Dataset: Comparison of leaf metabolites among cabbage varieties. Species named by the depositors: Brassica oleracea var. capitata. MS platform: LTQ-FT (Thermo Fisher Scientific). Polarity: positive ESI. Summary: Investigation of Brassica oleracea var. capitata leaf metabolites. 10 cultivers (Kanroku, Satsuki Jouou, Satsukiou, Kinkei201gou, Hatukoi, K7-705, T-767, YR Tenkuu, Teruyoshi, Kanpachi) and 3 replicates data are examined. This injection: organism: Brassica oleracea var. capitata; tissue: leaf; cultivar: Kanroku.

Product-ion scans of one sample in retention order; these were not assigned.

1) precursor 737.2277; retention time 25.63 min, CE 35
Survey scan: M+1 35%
DOMINANT (60-100%)	369.1785
MINOR (5-25%)	574.3212,351.1080,207.1683
TRACE (0-5%)	718.8301,680.0740,575.0771

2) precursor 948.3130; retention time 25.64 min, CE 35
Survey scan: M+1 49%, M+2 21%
DOMINANT (60-100%)	749.3879,739.5733,722.4055
MAJOR (25-60%)	930.5983,929.4938,928.8681,819.7204,785.6526,784.1406,724.8700,648.3499,592.4013,561.5298
MINOR (5-25%)	850.1914,847.2505,584.3817,567.4720,275.9659

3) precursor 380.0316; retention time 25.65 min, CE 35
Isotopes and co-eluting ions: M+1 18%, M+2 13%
DOMINANT (60-100%)	311.9746

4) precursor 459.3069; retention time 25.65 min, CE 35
DOMINANT (60-100%)	441.0963,423.2079,341.1893
MAJOR (25-60%)	428.2975,349.2672
MINOR (5-25%)	443.9858,415.5121,400.2409,398.7114,391.0987,385.3784,360.2350,335.0171,315.3126,283.0435,198.9681,195.2244,153.8869

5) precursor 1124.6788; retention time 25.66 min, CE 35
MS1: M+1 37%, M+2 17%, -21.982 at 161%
DOMINANT (60-100%)	1066.6504,1065.7017
MAJOR (25-60%)	1106.6163
MINOR (5-25%)	1105.6467,995.6066,994.6115
TRACE (0-5%)	1096.6696,1038.6458,1037.6644

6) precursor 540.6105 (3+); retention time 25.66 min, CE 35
DOMINANT (60-100%)	736.5658
MINOR (5-25%)	523.3607,509.8646,491.4692,419.3830,404.9385,365.6026,327.3051
TRACE (0-5%)	814.5557,720.7174,526.5408,497.4211,472.0540,311.2690

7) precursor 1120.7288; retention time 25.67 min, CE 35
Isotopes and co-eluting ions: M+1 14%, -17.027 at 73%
DOMINANT (60-100%)	989.9757,781.3755,778.0846
MAJOR (25-60%)	1093.8804,1086.2926,1010.6147,1007.7881,965.0255,912.5835,878.2103,836.5524,793.3967,696.3170
MINOR (5-25%)	958.2350,784.3765,751.4726,636.0684,602.6249

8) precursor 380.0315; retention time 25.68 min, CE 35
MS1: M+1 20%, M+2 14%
DOMINANT (60-100%)	311.8964

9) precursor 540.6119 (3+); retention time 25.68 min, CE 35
DOMINANT (60-100%)	736.3471,491.0891,405.6837
MAJOR (25-60%)	617.5885,524.7899,523.4734,494.0070,296.9165,243.1974
MINOR (5-25%)	865.0115,555.5401,470.3652,459.9993,431.6489,341.9636,327.1278,293.0781,179.2764

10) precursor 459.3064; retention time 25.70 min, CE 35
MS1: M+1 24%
DOMINANT (60-100%)	441.2151
MAJOR (25-60%)	423.2890,419.5020,341.2070
MINOR (5-25%)	450.7503,449.7191,442.2748,409.7148,409.0665,400.3472,383.1167,380.1306,333.3660,331.1269,329.2665,305.8442,283.2203,186.2216

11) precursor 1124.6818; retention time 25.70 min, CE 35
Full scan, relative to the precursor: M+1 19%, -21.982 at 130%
DOMINANT (60-100%)	1066.6235,1065.6730
MAJOR (25-60%)	1106.6218
MINOR (5-25%)	1105.6691,995.6694,994.5609
TRACE (0-5%)	1096.7346,1038.6931,1037.6370

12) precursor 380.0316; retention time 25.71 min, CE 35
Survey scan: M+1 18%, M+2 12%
DOMINANT (60-100%)	311.9013

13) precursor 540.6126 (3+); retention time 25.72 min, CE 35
DOMINANT (60-100%)	496.7912
MAJOR (25-60%)	616.9658,564.3698,530.9944,491.7122,484.7519,481.9413,375.1437,372.1370,254.3395
MINOR (5-25%)	523.2569,512.0797,493.2476,476.6749,412.3307,329.1658,299.4377,296.5900

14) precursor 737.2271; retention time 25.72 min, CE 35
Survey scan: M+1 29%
DOMINANT (60-100%)	369.0507
MAJOR (25-60%)	574.3702
MINOR (5-25%)	575.4102,351.1061,207.1471
TRACE (0-5%)	556.3893

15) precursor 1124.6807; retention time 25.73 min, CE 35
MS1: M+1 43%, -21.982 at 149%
DOMINANT (60-100%)	1066.6440
MAJOR (25-60%)	1065.6670
MINOR (5-25%)	1106.7129,1105.6788,995.6631
TRACE (0-5%)	1096.7922,1038.6489,994.6031

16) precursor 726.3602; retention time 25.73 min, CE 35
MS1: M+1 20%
DOMINANT (60-100%)	708.3304,627.6411,564.4079
MAJOR (25-60%)	709.0974,707.1997,690.3663,682.3076,645.1848,611.2402,609.1866,603.3536,563.6755,546.4673,333.2194
MINOR (5-25%)	689.6144,654.6891,628.5792,614.3149

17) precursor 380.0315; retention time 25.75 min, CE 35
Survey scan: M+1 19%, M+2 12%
DOMINANT (60-100%)	311.9246

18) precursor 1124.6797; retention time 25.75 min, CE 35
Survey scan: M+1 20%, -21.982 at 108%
DOMINANT (60-100%)	1066.6519,1065.6559
MINOR (5-25%)	1106.6541,1105.7239,995.7097,994.5527
TRACE (0-5%)	1096.7015,1095.6025,1038.6696,1037.6377

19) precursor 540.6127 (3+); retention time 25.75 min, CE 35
DOMINANT (60-100%)	736.4391
MINOR (5-25%)	737.0865,681.4199,680.0180,512.3291,497.4539,496.4402,468.9913,465.3715,459.5623,441.9969,440.6855,418.6218,373.2526,351.1970,311.0303,282.8223,221.1893

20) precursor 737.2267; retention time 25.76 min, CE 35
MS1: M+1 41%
DOMINANT (60-100%)	369.1479
MAJOR (25-60%)	574.3169
MINOR (5-25%)	575.4766,351.1637,207.0463
TRACE (0-5%)	680.4424,655.9047,556.2748,403.0648

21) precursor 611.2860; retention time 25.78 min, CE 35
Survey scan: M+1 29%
DOMINANT (60-100%)	449.2018,398.2629
MAJOR (25-60%)	578.2918,448.1979,397.2496
MINOR (5-25%)	593.2124,579.3320,450.1868,437.1989,436.1668,399.3193,369.3309,368.2488,366.2635,365.3535,196.1134,195.1110
TRACE (0-5%)	367.2686

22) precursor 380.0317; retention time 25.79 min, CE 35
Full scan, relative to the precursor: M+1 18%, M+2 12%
DOMINANT (60-100%)	311.9503

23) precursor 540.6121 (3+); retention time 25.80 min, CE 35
DOMINANT (60-100%)	523.2346,522.2853,479.0353,415.3456,393.1630,324.0849
MAJOR (25-60%)	526.4697,511.1428,508.4283,505.4811,496.8026,442.5149,410.9365,328.5745,259.4038,179.8940
MINOR (5-25%)	524.9671,327.3220

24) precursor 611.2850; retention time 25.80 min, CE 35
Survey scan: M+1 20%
DOMINANT (60-100%)	449.2165,398.2640
MAJOR (25-60%)	578.2433,448.2325,397.2549
MINOR (5-25%)	593.2695,579.3021,450.2310,437.2037,436.3118,399.2715,369.2326,368.2527,366.2549,365.2261,236.1792,196.2132,195.1717

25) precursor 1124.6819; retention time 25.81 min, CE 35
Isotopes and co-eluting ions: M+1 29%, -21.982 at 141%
DOMINANT (60-100%)	1066.6360,1065.6896
MINOR (5-25%)	1106.6707,1105.6997,995.6360,994.5989
TRACE (0-5%)	1096.6587,1095.6343,1038.6337,1037.6565

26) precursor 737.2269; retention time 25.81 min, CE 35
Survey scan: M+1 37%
DOMINANT (60-100%)	369.1522
MAJOR (25-60%)	574.4699
MINOR (5-25%)	718.8824,639.3162,595.4285,575.4601,573.7377,556.5163,387.9431,351.0815,207.1720
TRACE (0-5%)	719.4976,714.7026,673.1488,653.3992,516.3898

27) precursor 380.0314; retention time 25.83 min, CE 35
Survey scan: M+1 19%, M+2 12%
DOMINANT (60-100%)	311.9280

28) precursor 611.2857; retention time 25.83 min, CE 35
DOMINANT (60-100%)	449.2081,398.2434
MAJOR (25-60%)	578.1964,448.2134,397.2214
MINOR (5-25%)	579.2386,450.2137,437.1757,436.1990,399.2704,369.1964,368.1719,366.2100,365.2418,236.1775,196.1718,195.0840
TRACE (0-5%)	593.2648

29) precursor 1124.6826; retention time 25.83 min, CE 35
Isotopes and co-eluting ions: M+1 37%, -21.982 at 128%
DOMINANT (60-100%)	1066.6471
MAJOR (25-60%)	1106.6343,1065.6191
MINOR (5-25%)	1105.6469,995.5996
TRACE (0-5%)	1096.6477,1038.6951,994.6218

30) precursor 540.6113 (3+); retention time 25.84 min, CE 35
DOMINANT (60-100%)	478.4883,455.3453,444.2078
MAJOR (25-60%)	744.7522,736.3777,644.5635,523.2452,505.8503,497.5368,481.4673,378.1625,323.1821,313.3502,298.0103
MINOR (5-25%)	522.6393,435.1395,418.4774,342.2156

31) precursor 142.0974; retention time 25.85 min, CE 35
DOMINANT (60-100%)	125.1645,98.0403
MAJOR (25-60%)	124.0920
MINOR (5-25%)	133.0730,114.1311,100.1341,83.1086
TRACE (0-5%)	101.0110

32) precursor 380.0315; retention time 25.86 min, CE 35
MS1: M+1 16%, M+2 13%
DOMINANT (60-100%)	311.9042

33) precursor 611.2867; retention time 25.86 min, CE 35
DOMINANT (60-100%)	449.2386,398.2815
MAJOR (25-60%)	578.2804,448.2066,397.2682
MINOR (5-25%)	579.3111,450.2651,437.2375,436.3710,399.2916,369.2558,368.2579,366.2764,365.2299,236.1450,196.1684,195.1320
TRACE (0-5%)	592.4669

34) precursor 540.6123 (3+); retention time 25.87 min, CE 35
DOMINANT (60-100%)	525.7467,455.2428
MAJOR (25-60%)	736.7104,527.3183,523.2791,522.1557,453.3698,397.5142
MINOR (5-25%)	670.5226,626.5339,484.2965,448.4196,427.3436,410.9548,376.1983,340.9830,242.9526,199.1069

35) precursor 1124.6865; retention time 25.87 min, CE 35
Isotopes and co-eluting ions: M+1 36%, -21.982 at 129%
DOMINANT (60-100%)	1066.6564
MAJOR (25-60%)	1065.6653
MINOR (5-25%)	1106.6853,1105.6859,995.6599
TRACE (0-5%)	1096.6927,1038.5947,994.5916

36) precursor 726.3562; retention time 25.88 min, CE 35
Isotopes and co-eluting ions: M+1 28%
DOMINANT (60-100%)	564.2272
MAJOR (25-60%)	708.0164,694.1964,686.3073,628.3546,627.3026,609.3741,596.2697
MINOR (5-25%)	709.7951,692.4517,661.4059,652.4011,572.3224,546.4854,476.9968,469.4573,387.2792,347.0223

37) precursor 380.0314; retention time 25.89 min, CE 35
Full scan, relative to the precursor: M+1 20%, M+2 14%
DOMINANT (60-100%)	311.9194

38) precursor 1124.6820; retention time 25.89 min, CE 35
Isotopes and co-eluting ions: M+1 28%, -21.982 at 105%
DOMINANT (60-100%)	1066.6604,1065.6660
MAJOR (25-60%)	1106.6277
MINOR (5-25%)	1105.6511,995.6854,994.6699
TRACE (0-5%)	1096.6882,1038.6161

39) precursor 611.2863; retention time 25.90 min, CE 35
DOMINANT (60-100%)	449.2882,398.2926
MAJOR (25-60%)	578.2573,448.3295,397.2949
MINOR (5-25%)	579.3352,450.2708,437.1667,436.1551,399.3745,369.1836,368.1770,367.1757,366.2349,365.2500,236.1727,196.1194,195.1200

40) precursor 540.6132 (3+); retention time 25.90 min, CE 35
DOMINANT (60-100%)	736.7407
MAJOR (25-60%)	455.1709
MINOR (5-25%)	994.6243,821.1431,812.2887,808.7794,680.2663,626.2880,523.3460,522.3412,509.7841,506.2104,497.7054,492.2415,491.5793,466.9454,403.3557,396.3024

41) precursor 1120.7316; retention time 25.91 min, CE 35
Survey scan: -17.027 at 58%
DOMINANT (60-100%)	990.0918
MAJOR (25-60%)	1007.5406,890.0004,878.2954,830.1644,765.5652,604.7906,513.6570
MINOR (5-25%)	1084.2974,1062.6013,1010.3958,937.7634,879.2736,863.4025,784.7513,760.5541,738.9250,711.2363

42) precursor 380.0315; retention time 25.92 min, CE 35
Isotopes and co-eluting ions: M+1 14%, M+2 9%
DOMINANT (60-100%)	311.9473

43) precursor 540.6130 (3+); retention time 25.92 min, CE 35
DOMINANT (60-100%)	736.3891,455.2538
MAJOR (25-60%)	523.2341,512.1268,508.8901,419.1772
MINOR (5-25%)	679.8957,521.8791,507.7779,472.4728,466.2928,404.8282,378.0980,375.6066,374.4342,305.2482,259.3163,209.8605

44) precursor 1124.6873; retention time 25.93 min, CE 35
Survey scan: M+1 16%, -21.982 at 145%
DOMINANT (60-100%)	1066.6458,1065.6588
MAJOR (25-60%)	1106.7405
MINOR (5-25%)	1105.6326,995.7330,994.6304
TRACE (0-5%)	1096.7800,1095.6219,1038.6782

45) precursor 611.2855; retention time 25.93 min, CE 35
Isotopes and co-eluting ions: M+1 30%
DOMINANT (60-100%)	449.2697,398.3122
MAJOR (25-60%)	578.2877,448.2891,397.3077
MINOR (5-25%)	579.3032,450.2537,437.2189,436.1910,399.2647,369.2778,366.2797,365.2654,236.2207,196.1753,195.1212
TRACE (0-5%)	593.2916,368.2753

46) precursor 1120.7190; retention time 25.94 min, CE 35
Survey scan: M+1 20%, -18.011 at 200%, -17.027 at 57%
DOMINANT (60-100%)	1093.4510,958.5796
MAJOR (25-60%)	1062.5953,1008.0424,990.0887,811.0505,592.7747
MINOR (5-25%)	1102.1624,1010.4421,994.2844,991.3376,970.0570,957.8801,904.0824,896.4939,743.6677,733.2581,722.5017

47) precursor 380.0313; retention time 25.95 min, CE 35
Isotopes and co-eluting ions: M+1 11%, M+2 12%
DOMINANT (60-100%)	311.9384

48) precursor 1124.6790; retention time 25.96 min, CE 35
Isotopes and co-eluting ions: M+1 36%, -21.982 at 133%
DOMINANT (60-100%)	1066.6172,1065.6340
MINOR (5-25%)	1106.6807,1105.7837,995.6152,994.5464
TRACE (0-5%)	1096.7396,1038.6399

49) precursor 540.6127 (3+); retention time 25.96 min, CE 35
DOMINANT (60-100%)	735.6087
MAJOR (25-60%)	736.2883,524.6565,522.8093,521.9912,520.2917,498.9847,496.4210,467.3517,442.4034,419.1806,405.0823,393.3768,372.2219,259.0935
MINOR (5-25%)	440.1758,277.1454,258.1531

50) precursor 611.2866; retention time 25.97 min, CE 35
DOMINANT (60-100%)	449.2288,398.2726
MAJOR (25-60%)	578.2916,448.2140,397.3031
MINOR (5-25%)	579.3663,450.3045,437.1988,436.1738,399.3489,369.2012,368.2498,366.2698,365.2795,236.2660,196.1792,195.1626
TRACE (0-5%)	593.2575

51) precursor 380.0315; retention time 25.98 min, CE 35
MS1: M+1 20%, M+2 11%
DOMINANT (60-100%)	311.9612

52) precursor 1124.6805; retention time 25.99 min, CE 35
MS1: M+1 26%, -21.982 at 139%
DOMINANT (60-100%)	1066.6626
MAJOR (25-60%)	1065.6865
MINOR (5-25%)	1106.6804,1105.7272,995.7137
TRACE (0-5%)	1096.6594,1038.5930,994.5784

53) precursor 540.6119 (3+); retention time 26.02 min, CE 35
DOMINANT (60-100%)	736.6058
MAJOR (25-60%)	680.5167,523.6198,523.0184,520.3990,512.1285,510.0369,466.4500,441.1103,315.1527,233.5497
MINOR (5-25%)	1221.3481,867.8082,589.1656,532.1824,513.0624,478.3561,378.4524

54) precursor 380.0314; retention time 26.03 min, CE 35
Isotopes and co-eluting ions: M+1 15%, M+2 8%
DOMINANT (60-100%)	311.9468

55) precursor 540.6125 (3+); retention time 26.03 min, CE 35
DOMINANT (60-100%)	496.7823,482.9064
MAJOR (25-60%)	736.3310,727.8659,590.3758,523.2952,520.0963,499.1769,492.1294,471.6258,399.4241,393.8696,327.0947,309.9489
MINOR (5-25%)	512.6183,421.3160,378.1072,323.6285

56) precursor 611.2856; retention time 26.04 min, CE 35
DOMINANT (60-100%)	449.2308,398.2403
MAJOR (25-60%)	578.2945,450.2515,448.2858,399.2440,397.2424
MINOR (5-25%)	593.2449,579.3479,437.1547,436.1810,369.2499,368.2244,366.2037,365.2209,236.1480,196.1315,195.1211

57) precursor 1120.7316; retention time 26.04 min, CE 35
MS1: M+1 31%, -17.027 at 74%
DOMINANT (60-100%)	1093.6533,1010.5522,1007.7695,964.6068,948.7319,811.1550
MAJOR (25-60%)	1102.2468,1073.7623,990.0984,988.0939,914.4227,912.6248,877.8730,801.4702,765.7589
MINOR (5-25%)	795.4117,738.0877,566.9017

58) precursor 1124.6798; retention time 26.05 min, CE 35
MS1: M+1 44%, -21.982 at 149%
DOMINANT (60-100%)	1066.6194,1065.6423
MAJOR (25-60%)	1106.6277
MINOR (5-25%)	1105.6554,995.7129,994.6461
TRACE (0-5%)	1096.6873,1095.5854,1038.6677,1037.6178

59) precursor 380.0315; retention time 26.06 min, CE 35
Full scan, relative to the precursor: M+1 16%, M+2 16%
DOMINANT (60-100%)	311.9126

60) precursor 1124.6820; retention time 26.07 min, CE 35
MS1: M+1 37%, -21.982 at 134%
DOMINANT (60-100%)	1066.6448,1065.7181
MINOR (5-25%)	1106.6733,1105.6930,995.6196,994.6183
TRACE (0-5%)	1095.6646,1038.7358,1037.6802

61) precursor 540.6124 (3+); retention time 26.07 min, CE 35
DOMINANT (60-100%)	736.5170
MINOR (5-25%)	525.8110,522.2578,509.7112,497.9233,491.2286
TRACE (0-5%)	506.5900,505.9227,495.9941,475.2359,439.8984

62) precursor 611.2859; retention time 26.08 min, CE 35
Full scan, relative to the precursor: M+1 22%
DOMINANT (60-100%)	449.2630,398.3037
MAJOR (25-60%)	450.2612,448.2108,397.3466
MINOR (5-25%)	593.2697,579.3488,578.2973,437.1699,436.1870,399.2861,369.2454,368.2560,366.2977,365.3702,236.2248,196.0942,195.0839

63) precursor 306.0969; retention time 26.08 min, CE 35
DOMINANT (60-100%)	130.0971
MINOR (5-25%)	288.0209

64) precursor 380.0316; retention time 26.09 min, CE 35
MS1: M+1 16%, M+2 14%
DOMINANT (60-100%)	311.9314

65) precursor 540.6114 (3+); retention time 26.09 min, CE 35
DOMINANT (60-100%)	523.1723,522.1801
MAJOR (25-60%)	504.5609,496.1519,427.5113,350.1335,341.4524
MINOR (5-25%)	736.3387,526.4704,511.3375,508.2156,495.4356,491.3064,480.0561,419.5587,315.2007,243.4729,227.1100

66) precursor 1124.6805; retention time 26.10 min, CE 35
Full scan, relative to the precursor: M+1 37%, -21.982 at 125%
DOMINANT (60-100%)	1066.6349,1065.6982
MINOR (5-25%)	1106.6367,1105.6460,995.6194,994.5706
TRACE (0-5%)	1096.7572,1095.6675,1038.6228,1037.6292,863.5497

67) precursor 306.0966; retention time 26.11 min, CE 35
DOMINANT (60-100%)	130.0978
MINOR (5-25%)	287.9982

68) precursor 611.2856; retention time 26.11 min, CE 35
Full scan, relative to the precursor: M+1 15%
DOMINANT (60-100%)	449.2111,398.2647
MAJOR (25-60%)	578.2929,448.2463,397.2625
MINOR (5-25%)	579.2538,450.1738,437.2299,436.3751,399.3239,369.2149,368.1910,366.2365,365.2540,236.1589,196.1571,195.1590
TRACE (0-5%)	593.2375

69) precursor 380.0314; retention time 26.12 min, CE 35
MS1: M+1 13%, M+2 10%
DOMINANT (60-100%)	311.9761

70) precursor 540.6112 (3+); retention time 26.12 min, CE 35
DOMINANT (60-100%)	522.3798,513.5154,457.7828
MAJOR (25-60%)	736.2824,720.2990,588.8843,496.5167,494.0845,482.9213,463.8314,427.3523,420.2964,377.9899,352.4898,319.1661
MINOR (5-25%)	504.2937,462.3841,240.2645

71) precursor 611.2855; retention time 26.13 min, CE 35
DOMINANT (60-100%)	449.2514,398.2336
MAJOR (25-60%)	578.2855,450.2961,448.2904,399.2473,397.2657
MINOR (5-25%)	579.3112,437.2524,436.2803,369.2095,368.1650,367.1855,366.2187,365.2708,236.1718,196.2216,195.1509

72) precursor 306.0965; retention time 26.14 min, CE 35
DOMINANT (60-100%)	130.1261
MINOR (5-25%)	288.0655

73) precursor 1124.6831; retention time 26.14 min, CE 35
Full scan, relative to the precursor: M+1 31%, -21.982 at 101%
DOMINANT (60-100%)	1066.6388
MAJOR (25-60%)	1065.6215
MINOR (5-25%)	1106.6604,1105.7139,995.6865
TRACE (0-5%)	1096.6190,1038.7534,994.5835

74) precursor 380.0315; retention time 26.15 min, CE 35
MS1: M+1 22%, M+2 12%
DOMINANT (60-100%)	311.9131
